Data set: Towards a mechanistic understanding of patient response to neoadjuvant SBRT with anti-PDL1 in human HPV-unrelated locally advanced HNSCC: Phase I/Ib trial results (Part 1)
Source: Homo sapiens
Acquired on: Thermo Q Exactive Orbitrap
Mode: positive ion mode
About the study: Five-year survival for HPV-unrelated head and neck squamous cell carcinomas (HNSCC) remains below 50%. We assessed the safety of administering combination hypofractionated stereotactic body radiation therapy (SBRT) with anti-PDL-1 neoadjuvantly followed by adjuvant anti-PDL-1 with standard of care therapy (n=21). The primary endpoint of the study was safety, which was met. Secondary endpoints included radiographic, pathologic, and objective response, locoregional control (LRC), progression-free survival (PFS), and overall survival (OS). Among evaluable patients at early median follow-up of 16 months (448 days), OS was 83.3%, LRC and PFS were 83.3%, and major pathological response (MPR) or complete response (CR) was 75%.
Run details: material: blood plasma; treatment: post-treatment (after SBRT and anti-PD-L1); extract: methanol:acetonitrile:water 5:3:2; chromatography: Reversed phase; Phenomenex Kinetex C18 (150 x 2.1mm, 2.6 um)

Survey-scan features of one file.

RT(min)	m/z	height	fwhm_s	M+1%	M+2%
4.83	130.077	2.6e4	6	-	-
4.83	186.112	2.0e4	2	-	-
4.83	193.122	2.0e4	1	-	-
4.84	108.518	2.7e4	2	-	-
4.84	629.155	2.1e4	2	-	-
4.86	658.224	3.7e4	12	-	-
4.86	70.041	2.9e4	7	-	-
4.86	353.026	2.4e4	5	-	-
4.86	163.112	2.1e4	2	-	-
4.86	188.092	2.0e4	4	-	-
4.87	129.139	3.2e4	6	-	-
4.87	214.123	2.7e4	7	-	-
4.87	118.065	2.7e4	4	-	-
4.87	253.216	2.6e4	6	-	-
4.87	216.018	2.5e4	2	-	-
4.87	182.962	2.5e4	6	-	-
4.87	141.102	2.5e4	3	-	-
4.87	185.081	2.3e4	4	-	-
4.87	112.067	2.3e4	3	-	-
4.87	118.034	2.0e4	5	-	-
4.88	297.243	2.9e4	5	-	-
4.88	202.029	2.7e4	3	-	-
4.88	199.133	2.5e4	5	-	-
4.88	155.975	2.4e4	4	-	-
4.88	435.170	2.3e4	5	-	-
4.88	227.022	2.2e4	5	-	-
4.88	182.093	2.1e4	6	-	-
4.88	202.107	1.9e4	3	-	-
4.88	87.005	2.4e4	3	-	-
4.89	667.176	2.8e4	13	-	-
4.90	81.034	2.4e4	8	-	-
4.90	168.055	2.0e4	2	-	-
4.90	172.206	1.9e4	2	-	-
4.90	138.995	1.8e4	3	-	-
4.93	146.030	3.3e4	8	-	-
4.93	482.154	2.9e4	5	-	-
4.93	331.284	2.6e4	4	-	-
4.93	172.170	2.2e4	4	-	-
4.94	76.077	2.7e4	5	-	-
4.94	150.091	2.5e4	5	-	-
4.95	129.074	2.7e4	6	-	-
4.95	216.018	2.4e4	4	-	-
